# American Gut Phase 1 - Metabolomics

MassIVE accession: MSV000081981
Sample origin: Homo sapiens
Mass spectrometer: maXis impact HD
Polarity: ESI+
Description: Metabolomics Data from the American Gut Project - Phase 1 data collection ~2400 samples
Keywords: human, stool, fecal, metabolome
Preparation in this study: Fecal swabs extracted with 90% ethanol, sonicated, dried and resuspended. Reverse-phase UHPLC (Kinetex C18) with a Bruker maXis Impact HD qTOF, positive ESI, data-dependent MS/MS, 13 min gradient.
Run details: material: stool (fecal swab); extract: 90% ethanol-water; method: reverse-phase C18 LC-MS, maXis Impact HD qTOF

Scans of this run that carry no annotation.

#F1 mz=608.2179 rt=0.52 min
138.0559; 96%
168.0658; 39%
170.0789; 12%
182.0445; 21%
188.0887; 13%
287.1199; 16%
403.1358; 100%
404.1372; 27%
409.1797; 12%
590.2187; 13%

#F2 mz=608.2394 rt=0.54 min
138.0558; 100%
168.0674; 33%
182.0449; 17%
206.1038; 9%
385.1259; 11%
403.1357; 87%
404.1385; 24%
492.2112; 13%
591.2263; 9%
608.2330; 21%

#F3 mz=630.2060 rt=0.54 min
256.0822; 12%
312.1390; 11%
431.1666; 53%
437.5182; 9%
470.3088; 12%
514.2015; 96%
515.2050; 12%
568.2037; 9%
594.2101; 9%
630.2088; 100%

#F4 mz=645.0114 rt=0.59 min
271.0152; 37%
272.9897; 34%
303.9711; 28%
353.0260; 29%
360.9854; 35%
564.6381; 29%
622.0267; 55%
641.4965; 45%
645.0190; 100%

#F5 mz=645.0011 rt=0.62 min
243.9362; 83%
366.0173; 97%
379.9660; 80%
404.0472; 73%
451.8521; 83%
494.0489; 73%
595.0544; 90%
601.9966; 93%
602.0461; 80%
637.9924; 100%

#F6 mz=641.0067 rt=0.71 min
289.3011; 80%
300.9096; 67%
325.8952; 80%
341.2453; 100%
412.9286; 80%
455.9844; 73%
496.7220; 67%
521.9979; 95%
576.4433; 77%
602.0228; 88%

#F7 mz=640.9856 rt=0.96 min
77.9909; 37%
241.9505; 37%
246.9199; 41%
434.1549; 39%
435.1559; 100%
510.2272; 35%
521.9955; 48%
530.8834; 39%
574.9237; 48%
609.9552; 39%

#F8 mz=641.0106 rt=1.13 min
210.9582; 24%
256.9888; 31%
348.7919; 29%
391.0511; 30%
416.8986; 25%
496.6732; 31%
531.9389; 27%
582.0275; 31%
624.2531; 25%
641.0100; 100%

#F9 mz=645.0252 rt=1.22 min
126.0118; 91%
272.0558; 97%
378.0616; 68%
415.9649; 71%
525.2257; 59%
548.1657; 76%
549.8992; 100%
554.5071; 59%
637.9999; 56%
641.4998; 65%

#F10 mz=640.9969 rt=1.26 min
247.9375; 28%
311.9394; 28%
385.0125; 35%
518.9460; 28%
538.4600; 32%
539.0267; 25%
582.0413; 43%
602.0115; 27%
634.9491; 35%
641.0031; 100%

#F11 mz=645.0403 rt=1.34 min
156.9313; 35%
230.1154; 32%
240.0768; 30%
333.1294; 46%
480.8987; 24%
528.8033; 31%
557.0692; 49%
627.1957; 39%
641.5201; 100%
642.0018; 35%

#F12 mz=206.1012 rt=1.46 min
118.0663; 22%
132.0789; 5%
142.0656; 9%
143.0782; 7%
144.0781; 8%
146.0597; 36%
159.0934; 9%
170.0592; 7%
188.0697; 100%
189.0739; 15%
